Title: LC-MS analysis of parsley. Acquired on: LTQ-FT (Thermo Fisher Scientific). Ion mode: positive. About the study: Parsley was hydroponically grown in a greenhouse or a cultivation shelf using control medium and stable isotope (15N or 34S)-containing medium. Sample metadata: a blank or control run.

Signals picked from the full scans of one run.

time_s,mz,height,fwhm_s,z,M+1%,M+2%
3019,614.311,1.1e4,9,-,-,-
3019,358.368,1.1e4,20,-,-,-
3019,552.882,9.9e3,9,-,-,-
3019,691.097,9.9e3,11,-,-,-
3019,502.621,6.3e3,26,-,-,-
3019,789.821,5.9e3,7,-,-,-
3022,614.322,1.3e4,40,-,-,-
3028,691.087,7.1e3,15,-,-,-
3035,330.336,5.3e3,73,-,-,-
3042,358.368,1.3e4,95,-,-,-
3046,614.344,8.9e3,29,-,-,-
3050,552.911,8.6e3,15,-,-,-
3050,502.648,5.8e3,24,-,-,-
3053,614.354,9.9e3,15,-,-,-
3053,552.920,9.5e3,22,-,-,-
3053,691.140,8.3e3,22,-,-,-
3059,502.640,6.7e3,37,-,-,-
3066,614.306,9.9e3,7,-,-,-
3066,691.089,7.8e3,9,-,-,-
3068,552.890,1.0e4,26,-,-,-
3072,614.311,1.2e4,24,-,-,-
3077,552.878,1.1e4,22,-,-,-
3083,614.328,1.3e4,15,-,-,-
3083,691.117,1.0e4,11,-,-,-
3083,552.897,9.9e3,15,-,-,-
3086,789.841,6.6e3,13,-,-,-
3090,614.336,9.2e3,17,-,-,-
3090,552.905,8.2e3,13,-,-,-
3090,502.641,5.2e3,11,-,-,-
3094,614.317,1.3e4,26,-,-,-
3094,552.885,1.2e4,26,-,-,-
3094,502.625,7.6e3,31,-,-,-
3096,691.102,1.1e4,24,-,-,-
3096,789.827,6.8e3,24,-,-,-
3096,1382.154,5.7e3,26,-,-,-
3096,394.922,5.7e3,20,-,-,-
3099,324.207,1.3e4,86,1,24,-
3101,789.845,6.4e3,20,-,-,-
3114,394.918,5.3e3,13,-,-,-
3116,552.905,1.1e4,59,-,-,-
